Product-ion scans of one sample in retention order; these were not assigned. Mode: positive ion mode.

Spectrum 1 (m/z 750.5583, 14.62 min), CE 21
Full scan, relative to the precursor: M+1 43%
88.1120 100
750.5583 58

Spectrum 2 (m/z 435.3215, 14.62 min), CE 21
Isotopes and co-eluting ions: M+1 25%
435.3260 100
69.0028 30
333.9293 29
349.0343 29
72.0587 28
77.8997 25

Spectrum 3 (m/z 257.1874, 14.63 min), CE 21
257.1875 100
195.0131 2
128.0296 1
194.0101 1

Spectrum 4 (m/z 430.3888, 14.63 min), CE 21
158.9640 100
60.0809 10
64.9774 10
98.9841 7
430.3896 7
294.9372 4
148.8123 4
334.3119 3
300.9893 3
83.0142 3

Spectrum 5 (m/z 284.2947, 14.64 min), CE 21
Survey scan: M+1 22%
284.2946 100
284.0551 1

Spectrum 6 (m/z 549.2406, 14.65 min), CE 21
413.2657 100
74.0965 82
291.7678 70
487.9938 63
517.7815 60
343.0957 55
334.7249 54
399.9106 53
529.1033 53
355.0721 53

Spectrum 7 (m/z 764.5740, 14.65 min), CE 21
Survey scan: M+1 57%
102.1277 100
764.5742 36

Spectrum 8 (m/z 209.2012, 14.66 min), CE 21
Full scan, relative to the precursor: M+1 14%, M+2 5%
209.2011 100
149.0233 4
167.0338 1

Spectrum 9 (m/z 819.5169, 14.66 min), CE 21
156.1744 100
265.2517 65
168.9749 52
402.2660 51
114.0947 49
324.1093 49
509.7164 49

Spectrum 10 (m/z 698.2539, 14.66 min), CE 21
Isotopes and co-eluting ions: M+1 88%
698.2534 100
221.0847 58
239.0951 43
295.1029 39
369.1207 28
102.1278 25
78.0759 24
144.8686 20
553.5971 20
635.9671 20

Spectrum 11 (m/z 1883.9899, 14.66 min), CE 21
708.6946 100
915.4716 84
906.4507 83
180.7601 82
321.2616 82
423.1485 81
185.8578 81
538.6287 70
267.3798 67
454.9839 67

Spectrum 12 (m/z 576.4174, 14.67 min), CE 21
88.1121 100
102.1277 63
576.4191 42
254.2969 11
564.7584 11

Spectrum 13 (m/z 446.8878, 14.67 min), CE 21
149.0237 100
174.9382 98
329.2867 41
90.0810 40
430.0886 40
142.8730 37
64.9121 32

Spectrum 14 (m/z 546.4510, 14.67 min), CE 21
156.1383 100
515.7586 37
150.1244 35
103.0687 34
133.1628 34
306.9083 32
70.9846 31

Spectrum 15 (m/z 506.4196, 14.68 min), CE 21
116.1072 100
360.9127 73
418.1266 71
465.9278 67
144.1417 62
93.0769 62
65.8834 57
73.0281 57

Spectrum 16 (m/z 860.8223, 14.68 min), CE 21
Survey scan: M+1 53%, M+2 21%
369.3507 100
370.3559 71
856.0237 25
200.2014 25
233.2263 21
696.4526 21
620.0610 21
435.4221 20
262.2567 19
628.9698 19

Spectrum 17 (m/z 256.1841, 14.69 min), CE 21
256.1841 100
194.0094 4
125.1075 1
88.0757 1
157.0794 1

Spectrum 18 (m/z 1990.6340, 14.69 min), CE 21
656.1082 100
961.0582 95
1233.9935 93
162.9970 90
152.7210 83

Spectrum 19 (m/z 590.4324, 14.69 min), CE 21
102.1278 100
590.4303 30
183.1886 17
74.9008 15
89.9283 13

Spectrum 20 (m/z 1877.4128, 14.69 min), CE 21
624.2471 100
1795.8187 95
1750.8615 93
1031.0198 90
289.2570 88
1020.8179 86
640.6943 76
677.1526 76
417.2464 75
245.9275 75

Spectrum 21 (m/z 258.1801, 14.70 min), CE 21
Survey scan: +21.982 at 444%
258.1789 100
196.0051 9
198.1855 5

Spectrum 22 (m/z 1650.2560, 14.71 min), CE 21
1139.1127 100
1332.6888 87
176.3815 84
184.7827 79
176.3909 76
209.6085 69

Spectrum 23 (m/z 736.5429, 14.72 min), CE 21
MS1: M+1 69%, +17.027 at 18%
736.5424 100
663.4529 14
607.3896 9
551.3273 8
495.2637 4
734.5894 3
405.8782 3
252.8737 3

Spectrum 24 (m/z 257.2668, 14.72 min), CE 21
257.2668 100
195.0127 3
196.0056 2
194.0087 1
183.1166 1
85.9511 1
100.9312 1
200.8780 1
168.1610 1

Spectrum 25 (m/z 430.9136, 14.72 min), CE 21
158.9640 100
430.9148 16
64.9775 12
60.0807 7
294.9389 4
63.0027 3
235.1634 3

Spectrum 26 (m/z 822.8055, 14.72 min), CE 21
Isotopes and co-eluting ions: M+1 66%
369.3504 100
142.1230 74
786.9286 73
106.0464 72
374.4104 70
562.4941 69
446.3816 65
179.0712 63
189.0081 62
286.9606 60

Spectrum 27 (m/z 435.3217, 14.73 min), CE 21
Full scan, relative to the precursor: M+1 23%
103.3437 100
128.7396 99
93.6619 95
218.6639 92
277.1709 90
51.2690 89
92.8093 87
178.4629 85
76.0230 84
91.2425 81

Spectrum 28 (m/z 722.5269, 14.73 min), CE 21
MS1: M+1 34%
722.5270 100
663.4526 35
551.3286 28
607.3915 25
495.2656 11
202.0897 4
552.3318 3
560.2592 2
534.5849 2
320.9709 2

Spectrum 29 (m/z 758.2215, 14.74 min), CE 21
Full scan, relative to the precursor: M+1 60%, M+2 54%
758.2216 100
299.0616 29
281.0513 18
359.0293 14
355.0701 14
429.0904 14
503.1076 12
415.0365 11
341.0184 10
149.0450 7

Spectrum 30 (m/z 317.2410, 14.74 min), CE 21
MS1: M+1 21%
102.1277 100
299.1611 12
242.1991 11
300.9758 10
109.9886 9

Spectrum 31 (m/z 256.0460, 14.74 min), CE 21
256.0460 100
194.0092 67
125.1073 8
88.0757 7

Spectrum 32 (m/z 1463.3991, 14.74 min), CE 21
1463.3997 100
355.0703 54
221.0842 47
429.0897 34
802.6213 24
299.0635 22
274.0085 20
356.0706 19
261.9076 19
396.1656 15

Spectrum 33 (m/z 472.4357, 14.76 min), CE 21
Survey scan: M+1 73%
102.1276 100
235.9594 64
433.0796 48
68.0103 47
256.1175 45
222.9242 45
332.0430 43

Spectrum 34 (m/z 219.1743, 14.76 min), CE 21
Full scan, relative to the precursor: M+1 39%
219.1741 100
198.2138 2

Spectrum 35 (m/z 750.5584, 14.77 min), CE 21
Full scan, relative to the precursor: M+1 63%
88.1120 100
750.5583 55

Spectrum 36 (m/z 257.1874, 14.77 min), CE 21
257.1875 100
195.0125 3
61.0413 1
153.9374 1

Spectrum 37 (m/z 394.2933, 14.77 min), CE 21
209.1170 100
149.0238 91
150.0267 65
394.2961 58
102.0891 56
213.8575 56
92.0535 53
128.9436 49
82.8967 47
81.9751 47

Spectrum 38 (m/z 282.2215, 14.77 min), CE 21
282.2217 100
98.9863 4
94.9040 4
77.9896 4
173.8932 4
148.9416 4
100.0955 4

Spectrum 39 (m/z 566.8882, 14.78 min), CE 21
158.9640 100
430.9130 72
327.3371 61
300.3100 53
281.2935 48
310.3101 44
282.2797 43
299.3042 40
64.9774 35
283.2828 34

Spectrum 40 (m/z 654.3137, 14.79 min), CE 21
88.1120 100
89.1154 24
590.7247 19
375.7826 18
242.8806 16
237.2565 16
249.1653 15
71.9658 15

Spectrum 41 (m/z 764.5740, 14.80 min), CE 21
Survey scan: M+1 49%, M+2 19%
102.1277 100
764.5742 37

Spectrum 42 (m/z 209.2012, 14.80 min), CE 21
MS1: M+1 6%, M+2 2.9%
209.2010 100
149.0232 5
167.0337 1

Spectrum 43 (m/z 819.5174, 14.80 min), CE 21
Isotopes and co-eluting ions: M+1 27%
156.1747 100
429.2411 72
812.8571 65
724.2050 63
566.6501 61
670.9323 57
435.2348 55
248.8565 52
725.4962 49

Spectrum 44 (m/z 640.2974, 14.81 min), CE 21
102.1276 100
541.1958 17
104.8793 16
79.8985 16
447.3543 15
103.0902 15
143.1101 14
344.4171 14

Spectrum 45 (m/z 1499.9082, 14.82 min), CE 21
1499.9069 100
355.0700 48
221.0847 37
429.0890 22
299.0619 21
281.0515 17
295.1024 16
225.0432 15
239.0952 12
356.0688 10

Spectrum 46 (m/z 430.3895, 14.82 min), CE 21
158.9640 100
430.3876 11
60.0809 9
64.9774 8
98.9843 6
360.0298 4
238.9182 4
115.8541 4
391.0312 3
423.7469 3

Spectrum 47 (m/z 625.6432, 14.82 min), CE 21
88.1121 100
625.6376 54
513.2562 41
569.3188 30
446.8147 17
538.5377 16
200.8810 16
462.6843 15
102.0432 15
365.9152 15

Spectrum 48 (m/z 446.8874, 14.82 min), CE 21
174.9380 100
149.0231 67
293.2490 33
310.6012 27
56.4335 27

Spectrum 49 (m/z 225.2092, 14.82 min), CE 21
102.1276 100
100.1120 98
88.1122 25

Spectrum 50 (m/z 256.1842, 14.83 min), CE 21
256.1841 100
194.0092 5
125.1072 1

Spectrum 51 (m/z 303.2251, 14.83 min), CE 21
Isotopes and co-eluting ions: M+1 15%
102.1277 100
202.0899 12
116.9652 8
182.9516 7
263.1446 7
210.9429 7
67.9939 7
280.8245 7
83.0474 7
72.1062 6

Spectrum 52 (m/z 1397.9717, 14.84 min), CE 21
789.7133 100
225.4248 94
189.5407 93
214.6323 92
702.4449 90
194.6208 87
195.1792 82

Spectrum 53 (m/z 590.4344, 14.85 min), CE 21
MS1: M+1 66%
102.1276 100
590.4329 42
121.8379 17
108.7082 16
270.6339 16
128.3856 14

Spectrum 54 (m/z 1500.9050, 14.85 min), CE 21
1500.9037 100
355.0702 61
1193.7579 42
221.0846 33
299.0609 17
699.4837 17
225.0420 16
1027.6654 14
645.4228 14

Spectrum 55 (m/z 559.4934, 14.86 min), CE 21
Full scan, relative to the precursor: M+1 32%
517.4460 100
475.3980 85
265.2265 78
531.6091 76
168.0314 74
72.9072 74
108.1290 73
437.5067 69
111.0510 69
68.9813 67

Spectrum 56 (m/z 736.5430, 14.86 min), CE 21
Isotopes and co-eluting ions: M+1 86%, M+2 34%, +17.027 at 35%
736.5424 100
607.3892 17
551.3293 14
663.4531 12
627.7463 3
367.0796 3
495.2672 3
634.0469 3
145.0986 3
111.8669 3

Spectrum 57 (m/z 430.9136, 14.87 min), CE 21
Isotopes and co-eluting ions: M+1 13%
158.9641 100
430.9156 17
64.9775 16
60.0809 12
98.9840 6
55.9349 3
404.8687 3
376.9535 3
151.8650 3
260.2136 3

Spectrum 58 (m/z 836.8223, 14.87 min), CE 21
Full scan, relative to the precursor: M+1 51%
370.3544 100
369.3521 100
831.1238 15
531.8212 12
764.5706 11
97.9268 11
756.7032 11
497.4229 11
232.0617 11
161.9175 11

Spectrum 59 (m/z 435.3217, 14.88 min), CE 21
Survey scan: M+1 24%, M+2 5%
435.3249 100
195.8435 25
153.8777 25
297.8068 25
205.0793 23

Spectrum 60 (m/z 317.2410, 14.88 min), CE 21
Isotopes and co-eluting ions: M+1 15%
102.1276 100
205.7828 10
186.8024 9
253.0494 9
309.8204 8

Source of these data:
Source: Homo sapiens; human cytomegalovirus
MS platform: Thermo Orbitrap Exploris 240
Preparation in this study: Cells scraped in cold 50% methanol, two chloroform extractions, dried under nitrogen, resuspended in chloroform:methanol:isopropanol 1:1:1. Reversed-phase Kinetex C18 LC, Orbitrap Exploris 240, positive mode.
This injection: treatment: HCMV infection with vehicle (water); method: positive mode, reversed phase C18; material: cultured primary fibroblast cells; strain: primary human foreskin fibroblasts (HFF); time: 72 hours post infection
Title: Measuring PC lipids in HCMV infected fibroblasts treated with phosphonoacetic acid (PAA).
